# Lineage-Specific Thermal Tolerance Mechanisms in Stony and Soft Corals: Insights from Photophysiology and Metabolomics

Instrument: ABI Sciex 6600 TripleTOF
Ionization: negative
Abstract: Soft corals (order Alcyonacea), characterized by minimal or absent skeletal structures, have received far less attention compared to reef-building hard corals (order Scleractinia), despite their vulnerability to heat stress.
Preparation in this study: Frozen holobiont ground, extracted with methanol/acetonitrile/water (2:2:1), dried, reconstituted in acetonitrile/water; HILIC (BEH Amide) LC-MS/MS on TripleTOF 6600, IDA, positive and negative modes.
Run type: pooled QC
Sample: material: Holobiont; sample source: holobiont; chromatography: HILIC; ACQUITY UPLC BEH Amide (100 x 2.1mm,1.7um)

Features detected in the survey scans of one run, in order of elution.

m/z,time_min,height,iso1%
511.075,2.82,2.5e6,31
111.020,2.82,2.3e6,-
221.105,2.82,9.3e5,-
839.004,2.82,9.0e5,-
150.861,2.82,8.6e5,-
152.035,2.82,7.6e5,-
613.231,2.83,3.9e6,30
636.303,2.83,2.6e6,-
649.208,2.83,1.9e6,-
577.269,2.83,1.9e6,-
651.206,2.83,1.4e6,-
257.078,2.83,8.6e5,-
980.680,2.83,7.6e5,-
979.348,2.83,7.2e5,-
220.911,2.83,6.5e5,-
120.009,2.84,5.1e6,-
148.864,2.84,4.2e6,-
553.269,2.84,2.9e6,27
184.935,2.84,8.8e5,-
1052.017,2.84,8.5e5,-
696.666,2.84,6.7e5,-
673.172,2.85,2.6e6,64
244.066,2.85,1.1e6,-
837.342,2.85,7.7e5,-
265.145,2.85,6.9e5,-
240.063,2.85,6.4e5,-
182.938,2.86,1.8e6,-
498.326,2.86,9.3e5,-
194.046,2.87,7.0e6,-
716.178,2.87,1.3e6,47
302.088,2.87,1.3e6,-
224.028,2.87,7.2e5,-
527.254,2.88,1.0e7,33
97.030,2.88,5.4e6,-
186.041,2.88,4.2e6,-
270.110,2.88,3.7e6,-
243.099,2.88,2.3e6,-
455.350,2.88,1.3e6,-
319.070,2.88,1.1e6,-
695.999,2.88,9.3e5,-
281.162,2.88,7.6e5,-
152.884,2.88,7.1e5,-
678.415,2.89,9.0e6,41
453.334,2.89,7.1e6,32
628.423,2.89,6.7e6,45
213.017,2.89,3.2e6,-
409.311,2.89,1.5e6,-
173.005,2.89,1.4e6,-
217.030,2.89,1.3e6,-
722.318,2.89,1.1e6,-
200.057,2.89,9.9e5,-
325.202,2.89,9.6e5,-
462.990,2.89,6.4e5,-
589.363,2.89,5.9e5,-
1051.020,2.89,5.9e5,-
658.172,2.91,7.0e6,57
177.041,2.91,5.9e6,-
171.008,2.91,4.9e6,-
84.009,2.91,2.6e6,-
204.051,2.91,2.3e6,-
136.028,2.91,1.7e6,-
243.029,2.91,1.5e6,-
215.014,2.91,1.2e6,-
258.099,2.91,1.1e6,-
150.887,2.91,6.6e5,-
360.040,2.92,4.2e6,15
301.104,2.92,2.6e6,-
219.081,2.92,1.3e6,-
182.049,2.92,1.2e6,-
395.027,2.92,1.1e6,-
279.099,2.92,1.1e6,-
397.024,2.92,9.5e5,-
328.484,2.92,8.1e5,-
356.983,2.92,7.7e5,-
720.301,2.92,7.1e5,-
943.014,2.92,6.7e5,-
247.073,2.92,5.9e5,-
193.979,2.93,2.1e6,-
499.657,2.93,1.1e6,-
392.110,2.93,8.8e5,-
167.837,2.93,6.2e5,-
70.946,2.94,3.6e6,-
142.973,2.94,3.3e6,-
253.029,2.95,4.6e6,-
195.976,2.95,2.8e6,-
345.130,2.95,2.5e6,16
202.036,2.95,1.4e6,-
297.019,2.95,9.4e5,-
144.970,2.96,1.1e6,-
229.083,2.96,1.1e6,-
256.094,2.96,9.1e5,-
980.681,2.96,5.8e5,-
71.014,2.97,2.0e6,-
115.004,2.97,7.7e5,-
497.660,2.97,7.0e5,-
1053.350,2.97,6.8e5,-
129.019,2.98,9.2e6,-
140.976,2.98,3.3e6,-
85.030,2.98,2.6e6,-
424.931,2.98,2.2e6,-
173.009,2.98,2.0e6,-
389.210,2.98,1.8e6,-
378.943,2.98,1.5e6,-
197.973,2.98,1.4e6,-
89.970,2.98,1.2e6,-
309.207,2.98,9.7e5,-
945.512,2.98,7.8e5,105
147.030,2.98,7.7e5,-
785.006,2.98,5.8e5,-
359.146,2.99,3.2e6,-
659.159,2.99,2.2e6,42
366.131,2.99,2.0e6,-
376.945,2.99,1.6e6,-
453.069,2.99,1.1e6,-
329.483,2.99,9.8e5,-
839.504,2.99,6.7e5,131
836.508,2.99,6.7e5,115
694.002,2.99,6.4e5,-
515.993,2.99,6.3e5,-
302.066,3.00,2.6e6,-
160.842,3.00,8.8e5,-
330.482,3.00,8.8e5,-
208.062,3.00,8.0e5,-
74.940,3.00,6.1e5,-
500.322,3.00,5.9e5,-
839.338,3.00,5.9e5,-
657.140,3.02,1.6e6,55
283.243,3.02,1.4e6,-
508.378,3.02,1.1e6,-
656.244,3.02,9.2e5,-
304.063,3.02,7.6e5,-
1050.020,3.02,7.0e5,-
192.067,3.02,6.8e5,-
166.026,3.02,6.5e5,-
354.986,3.02,6.0e5,-
138.020,3.03,9.3e6,-
501.286,3.03,8.9e6,33
429.297,3.03,7.5e6,22
165.031,3.03,7.0e6,-
405.278,3.03,3.5e6,21
620.381,3.03,2.7e6,39
72.943,3.03,2.7e6,-
555.285,3.03,2.5e6,-
110.025,3.03,2.1e6,-
602.303,3.03,1.6e6,-
654.296,3.03,1.5e6,44
390.050,3.03,1.3e6,-
604.300,3.03,1.2e6,-
465.299,3.03,1.2e6,-
403.262,3.03,1.2e6,-
117.021,3.03,1.1e6,-
708.235,3.03,1.1e6,-
980.014,3.03,1.1e6,-
287.054,3.03,1.1e6,-
603.366,3.03,1.1e6,-
690.259,3.03,1.0e6,-
706.237,3.03,9.6e5,-
582.378,3.03,8.6e5,-
692.257,3.03,8.6e5,-
632.314,3.03,8.3e5,-
836.010,3.03,8.1e5,-
574.182,3.03,7.9e5,-
239.068,3.03,7.6e5,-
803.451,3.03,7.1e5,-
1051.352,3.03,6.3e5,-
428.245,3.03,5.9e5,-
226.072,3.04,1.3e7,12
486.250,3.04,7.9e6,35
120.009,3.04,3.6e6,-
308.089,3.04,3.4e6,-
166.051,3.04,3.2e6,-
528.261,3.04,2.0e6,-
194.046,3.04,2.0e6,-
294.073,3.04,1.8e6,-
166.015,3.04,1.8e6,-
686.285,3.04,1.8e6,-
125.012,3.04,1.7e6,-
322.105,3.04,1.7e6,-
691.301,3.04,1.7e6,48
276.063,3.04,1.6e6,-
561.239,3.04,1.3e6,-
435.118,3.04,1.3e6,-
560.166,3.04,1.2e6,-
470.255,3.04,1.2e6,-
238.036,3.04,1.1e6,-
816.349,3.04,1.1e6,-
319.070,3.04,1.0e6,-
279.099,3.04,1.0e6,-
390.131,3.04,9.1e5,-
189.067,3.04,8.9e5,-
707.243,3.04,8.6e5,-
136.863,3.04,8.4e5,-
223.036,3.04,7.7e5,-
148.041,3.04,7.5e5,-
449.134,3.04,7.0e5,-
694.668,3.04,6.6e5,-
693.337,3.04,6.2e5,-
376.115,3.04,6.2e5,-
219.081,3.04,6.1e5,-
412.249,3.04,5.8e5,-
